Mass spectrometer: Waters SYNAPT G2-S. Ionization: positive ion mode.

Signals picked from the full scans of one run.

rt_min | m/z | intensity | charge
1.55 | 364.139 | 2.4e3 | -
1.55 | 137.060 | 2.0e3 | -
1.55 | 194.081 | 1.7e3 | -
1.55 | 101.060 | 1.4e3 | -
1.55 | 292.084 | 1.2e3 | -
1.55 | 155.107 | 1.2e3 | -
1.55 | 169.049 | 1.1e3 | -
1.55 | 173.128 | 1.1e3 | -
1.55 | 312.106 | 1.1e3 | -
1.55 | 250.070 | 1.0e3 | -
1.55 | 255.084 | 7.6e2 | -
1.57 | 626.312 | 7.8e3 | -
1.57 | 154.097 | 4.6e3 | -
1.57 | 315.155 | 3.6e3 | -
1.57 | 152.107 | 3.6e3 | -
1.57 | 179.082 | 3.0e3 | -
1.57 | 136.039 | 2.8e3 | -
1.57 | 292.165 | 2.6e3 | -
1.57 | 174.091 | 2.2e3 | -
1.57 | 153.066 | 2.1e3 | -
1.57 | 295.165 | 1.8e3 | -
1.57 | 266.102 | 1.7e3 | -
1.57 | 168.065 | 1.7e3 | -
1.57 | 176.107 | 1.6e3 | -
1.57 | 439.169 | 1.4e3 | -
1.57 | 227.090 | 1.3e3 | -
1.57 | 166.050 | 1.1e3 | -
1.59 | 245.150 | 5.2e3 | -
1.59 | 224.128 | 2.9e3 | -
1.59 | 176.071 | 2.2e3 | -
1.59 | 269.111 | 2.0e3 | -
1.59 | 282.098 | 1.8e3 | -
1.59 | 196.061 | 1.6e3 | -
1.59 | 333.147 | 1.5e3 | -
1.59 | 173.081 | 1.4e3 | -
1.59 | 239.103 | 1.4e3 | -
1.59 | 349.139 | 1.4e3 | -
1.59 | 222.112 | 1.0e3 | -
1.59 | 366.157 | 9.6e2 | -
1.59 | 321.145 | 8.0e2 | -
1.60 | 186.112 | 4.8e3 | -
1.60 | 240.134 | 3.9e3 | 1
1.60 | 165.093 | 3.4e3 | -
1.60 | 229.118 | 3.1e3 | -
1.60 | 241.070 | 3.1e3 | -
1.60 | 244.129 | 3.0e3 | -
1.60 | 177.055 | 2.6e3 | -
1.60 | 208.060 | 2.5e3 | -
1.60 | 251.102 | 2.3e3 | -
1.60 | 171.113 | 2.1e3 | -
1.60 | 164.107 | 2.1e3 | -
1.60 | 306.144 | 2.1e3 | -
1.60 | 267.097 | 1.9e3 | -
1.60 | 195.064 | 1.8e3 | -
1.60 | 339.155 | 1.4e3 | -
1.60 | 141.102 | 1.2e3 | -
1.60 | 243.081 | 9.9e2 | -
1.60 | 126.022 | 9.3e2 | -
1.60 | 181.049 | 8.9e2 | -
1.60 | 237.089 | 8.1e2 | -
1.60 | 193.133 | 7.9e2 | -
1.60 | 252.122 | 7.8e2 | -
1.62 | 261.144 | 6.9e3 | -
1.62 | 206.117 | 6.8e3 | -
1.62 | 286.139 | 6.0e3 | -
1.62 | 255.133 | 5.4e3 | -
1.62 | 213.123 | 4.9e3 | -
1.62 | 197.092 | 4.4e3 | -
1.62 | 205.097 | 4.0e3 | -
1.62 | 310.175 | 3.9e3 | -
1.62 | 237.123 | 3.3e3 | -
1.62 | 164.037 | 3.1e3 | -
1.62 | 223.144 | 3.1e3 | -
1.62 | 366.114 | 2.5e3 | -
1.62 | 197.081 | 1.8e3 | -
1.62 | 290.068 | 1.7e3 | -
1.62 | 181.133 | 1.2e3 | -
1.62 | 235.143 | 7.8e2 | -
1.65 | 382.109 | 7.0e3 | -
1.65 | 207.065 | 6.7e3 | -
1.65 | 313.139 | 5.8e3 | -
1.65 | 167.118 | 5.2e3 | -
1.65 | 195.112 | 4.7e3 | -
1.65 | 226.069 | 3.3e3 | -
1.65 | 336.155 | 3.2e3 | -
1.65 | 198.076 | 3.0e3 | -
1.65 | 299.158 | 2.6e3 | -
1.65 | 123.044 | 2.3e3 | -
1.65 | 277.117 | 2.2e3 | -
1.65 | 301.174 | 2.1e3 | -
1.65 | 422.200 | 2.1e3 | -
1.65 | 162.091 | 1.8e3 | -
1.65 | 187.108 | 1.6e3 | -
1.65 | 249.123 | 1.4e3 | -
1.65 | 163.039 | 1.1e3 | -
1.65 | 159.078 | 1.1e3 | -
1.65 | 125.059 | 1.0e3 | -
1.65 | 179.118 | 9.9e2 | -
1.65 | 158.060 | 8.8e2 | -
1.65 | 309.179 | 7.9e2 | -
